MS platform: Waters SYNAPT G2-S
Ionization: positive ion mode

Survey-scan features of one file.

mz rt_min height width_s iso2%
139.957 6.11 2.2e2 4 -
217.088 6.11 1.8e2 7 -
392.800 6.11 1.6e2 4 -
230.879 6.12 3.2e2 7 -
186.948 6.12 2.4e2 5 -
187.119 6.12 2.0e2 4 -
290.845 6.12 1.4e2 9 -
188.929 6.12 1.2e2 9 -
120.074 6.12 1.0e2 4 -
102.009 6.13 4.1e2 22 -
217.850 6.13 2.8e2 39 -
191.924 6.13 2.0e2 3 -
219.049 6.13 1.7e2 5 -
327.186 6.14 4.5e2 17 -
98.981 6.14 2.1e2 5 -
247.882 6.14 1.9e2 4 -
114.086 6.14 1.3e2 4 -
97.956 6.14 1.3e2 7 -
396.524 6.14 1.2e2 7 -
101.960 6.14 1.2e2 10 -
174.178 6.15 2.6e2 11 -
133.082 6.15 2.1e2 2 -
347.801 6.15 1.8e2 4 -
182.182 6.15 9.9e1 8 -
136.056 6.16 5.5e2 7 -
241.873 6.16 3.4e2 10 -
245.125 6.16 2.1e2 7 -
307.846 6.17 3.2e2 6 -
116.971 6.17 2.1e2 9 -
95.970 6.17 1.4e2 3 -
349.167 6.18 4.2e2 4 -
279.853 6.18 2.5e2 4 -
98.967 6.18 1.3e2 10 -
301.057 6.18 1.1e2 4 -
194.109 6.19 3.3e2 11 -
261.120 6.19 1.9e2 8 -
131.945 6.19 1.1e2 5 -
348.056 6.20 3.0e2 4 -
196.902 6.20 2.1e2 8 -
138.966 6.20 2.0e2 5 -
137.959 6.20 1.9e2 3 -
428.017 6.20 1.8e2 16 -
213.881 6.20 1.7e2 4 -
411.001 6.21 2.3e2 3 -
128.967 6.21 2.1e2 3 -
209.970 6.21 1.9e2 5 -
246.850 6.21 1.6e2 7 -
145.029 6.21 1.6e2 10 -
191.927 6.22 3.7e2 15 -
231.112 6.22 2.7e2 5 -
158.090 6.23 4.5e2 2 -
413.246 6.23 2.6e2 8 -
135.985 6.23 1.0e2 4 -
195.111 6.23 9.6e1 10 -
234.852 6.23 8.0e1 3 -
104.004 6.24 5.1e2 5 -
171.092 6.24 4.0e2 8 -
257.089 6.24 3.4e2 9 -
177.120 6.24 2.7e2 3 -
156.956 6.25 4.3e2 12 -
247.882 6.25 2.7e2 2 -
161.005 6.25 2.1e2 8 -
268.898 6.26 4.9e2 9 -
388.234 6.26 3.1e2 8 -
169.068 6.26 1.8e2 3 -
98.981 6.26 1.2e2 6 -
188.930 6.26 6.7e1 2 -
258.873 6.27 2.3e2 5 -
97.957 6.27 2.0e2 9 -
155.063 6.27 1.5e2 9 -
219.888 6.27 1.5e2 8 -
393.189 6.28 4.6e2 6 -
219.045 6.28 3.3e2 8 -
110.956 6.28 1.9e2 16 -
156.883 6.28 1.2e2 13 -
156.955 6.29 3.8e2 19 -
301.062 6.29 3.2e2 6 -
290.844 6.29 1.5e2 10 -
259.102 6.29 1.1e2 10 -
245.127 6.34 2.0e2 6 -
140.991 6.34 8.8e1 7 -
214.907 6.35 3.7e2 8 -
114.960 6.35 2.8e2 18 -
307.845 6.35 2.2e2 18 -
157.996 6.35 1.9e2 18 -
199.171 6.35 1.3e2 7 -
307.849 6.37 1.7e2 13 -
114.086 6.37 1.0e2 11 -
121.966 6.37 6.3e1 9 -
241.874 6.38 3.3e2 4 -
179.981 6.38 2.3e2 9 -
149.018 6.38 2.1e2 16 -
152.051 6.38 1.7e2 13 -
279.850 6.38 1.7e2 11 -
133.081 6.38 1.4e2 9 -
140.954 6.38 9.7e1 15 -
157.076 6.40 3.3e2 8 -
114.966 6.40 2.9e2 12 -
151.916 6.40 2.7e2 15 -
303.872 6.40 2.4e2 11 -
